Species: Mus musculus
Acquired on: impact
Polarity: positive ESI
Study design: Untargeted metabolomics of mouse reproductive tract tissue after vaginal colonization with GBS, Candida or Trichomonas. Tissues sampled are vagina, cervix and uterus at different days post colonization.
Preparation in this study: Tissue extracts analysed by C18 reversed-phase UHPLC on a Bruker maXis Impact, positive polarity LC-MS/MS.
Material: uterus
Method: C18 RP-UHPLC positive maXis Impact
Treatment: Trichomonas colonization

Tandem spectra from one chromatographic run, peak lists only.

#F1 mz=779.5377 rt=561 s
strong (>30%): 146.9824 184.0742 723.4942
medium (5-30%): 86.0971 577.5192 578.5219 599.5015 600.5044 724.4977
weak (<5%): 185.0770

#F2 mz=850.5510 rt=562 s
strong (>30%): 146.9822 723.4952 782.5690 783.5740
medium (5-30%): 184.0744 577.5144 599.5036 600.5057 724.4969 784.5815

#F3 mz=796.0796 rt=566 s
strong (>30%): 146.9823 184.0742 782.5673
medium (5-30%): 577.5134 599.5003 621.4861 723.4935 745.4777 749.5084 783.5720

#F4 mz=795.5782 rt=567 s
strong (>30%): 146.9824 184.0738 782.5677
medium (5-30%): 577.5203 599.5038 621.4836 723.4979 724.4998 749.5105 783.5688

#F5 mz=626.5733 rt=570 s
strong (>30%): 255.2331 283.2630 623.0291 626.5718
medium (5-30%): 269.2471 284.2694 311.2974 370.3319 624.0335 624.7503

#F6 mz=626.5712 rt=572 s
strong (>30%): 255.2331 283.2633 623.0326 624.7497 626.5715
medium (5-30%): 269.2485 284.2662 311.2908 370.3341 624.0339

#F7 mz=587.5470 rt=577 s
strong (>30%): 587.5490
weak (<5%): 584.3903

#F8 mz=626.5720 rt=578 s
strong (>30%): 255.2325 283.2637 623.0310 624.0322 626.5739
medium (5-30%): 269.2478 284.2679 311.2954 370.3328 624.7468

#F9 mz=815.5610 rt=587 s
strong (>30%): 184.0740 815.5624
medium (5-30%): 146.9817 185.0772 207.9989 629.5486 755.5016 812.5203 812.6057 813.5151

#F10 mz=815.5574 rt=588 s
strong (>30%): 184.0741 815.5638
medium (5-30%): 146.9822 185.0762 207.9966 629.5463 755.5002 812.5216 813.5295
weak (<5%): 780.5529

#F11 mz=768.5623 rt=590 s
strong (>30%): 184.0741 627.5347 628.5373
medium (5-30%): 146.9819 226.9526 341.3053 563.5419 709.5150 710.5157 756.5481

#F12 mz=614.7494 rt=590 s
strong (>30%): 614.7454 615.0803
medium (5-30%): 613.4393

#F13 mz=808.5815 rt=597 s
strong (>30%): 146.9825 184.0737 625.5169 749.5067 806.5673 808.5838
medium (5-30%): 603.5355 623.5031 747.4913 750.5087

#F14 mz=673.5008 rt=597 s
strong (>30%): 671.4888 673.4991
medium (5-30%): 226.9512 333.2051 335.2245 389.2235 391.2514 648.7589 649.1151 671.3992

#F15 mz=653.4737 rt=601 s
strong (>30%): 283.2646 653.4758
medium (5-30%): 158.9619 255.2330 269.2464 284.2713 297.2773 298.2815 311.2956 317.2101

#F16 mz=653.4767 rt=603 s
strong (>30%): 283.2632 653.4737
medium (5-30%): 226.9535 269.2503 284.2686 297.2804 311.2929 312.2988 317.2073 634.0942

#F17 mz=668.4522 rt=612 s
strong (>30%): 311.2947 668.4482
medium (5-30%): 158.9643 195.1348 226.9538 283.2646 284.2718 309.2846 312.3045 666.5353

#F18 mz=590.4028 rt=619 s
strong (>30%): 587.5512 588.5512 590.3984
medium (5-30%): 322.8664
weak (<5%): 226.9556

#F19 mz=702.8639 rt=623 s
strong (>30%): 158.9656 226.9527
medium (5-30%): 294.9451 362.9270 430.9153 699.4165 699.4943 699.9899 700.4131 700.4821

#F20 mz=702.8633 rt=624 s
strong (>30%): 158.9639 226.9524
medium (5-30%): 184.0761 227.9555 294.9375 362.9220 430.9131 699.4038 699.5146 700.4231

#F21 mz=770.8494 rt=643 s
strong (>30%): 226.9520
medium (5-30%): 158.9653 294.9423 362.9295 430.9101
weak (<5%): 90.9780 184.0695 265.9656 627.5460 770.8561

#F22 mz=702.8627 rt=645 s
strong (>30%): 226.9523
medium (5-30%): 90.9778 158.9651 294.9360 362.9311 430.9135
weak (<5%): 227.9555 228.9617 677.7757

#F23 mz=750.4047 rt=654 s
strong (>30%): 709.3813 710.3828 711.3802
medium (5-30%): 226.9533 712.3869
weak (<5%): 158.9656 283.2661 361.2742 726.4849 726.8098

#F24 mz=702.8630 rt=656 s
strong (>30%): 226.9518
medium (5-30%): 158.9649 227.9574 294.9404 362.9260 430.9139
weak (<5%): 90.9766 265.9614 363.9261

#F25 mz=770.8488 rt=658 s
strong (>30%): 226.9522
medium (5-30%): 158.9655 265.9622 294.9382 362.9281 430.9150
weak (<5%): 90.9794 164.0090 227.9575 363.9324

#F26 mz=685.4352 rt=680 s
strong (>30%): 685.4350
weak (<5%): 682.4664

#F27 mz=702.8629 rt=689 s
strong (>30%): 226.9522
medium (5-30%): 158.9654 294.9392 362.9251 430.9142
weak (<5%): 90.9778 227.9563

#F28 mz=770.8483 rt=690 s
strong (>30%): 226.9527
medium (5-30%): 90.9758 158.9655 294.9395 362.9256 430.9140
weak (<5%): 227.9558 265.9614 498.8984

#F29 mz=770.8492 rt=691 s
strong (>30%): 226.9519
medium (5-30%): 158.9647 227.9548 294.9416 362.9260 430.9122
weak (<5%): 90.9768 228.9580 265.9625 363.9289

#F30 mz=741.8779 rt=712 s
strong (>30%): 226.9530 265.9635
medium (5-30%): 90.9768 129.9880 158.9645 200.9531 266.9650 362.9278 401.9382 430.9111

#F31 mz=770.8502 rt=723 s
strong (>30%): 226.9523
medium (5-30%): 158.9651 294.9403 362.9279 430.9152
weak (<5%): 90.9781 164.0090 195.0020 227.9553 265.9648

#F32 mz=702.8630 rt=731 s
strong (>30%): 226.9522
medium (5-30%): 90.9770 158.9651 294.9420 362.9270 430.9150
weak (<5%): 184.0738 227.9576
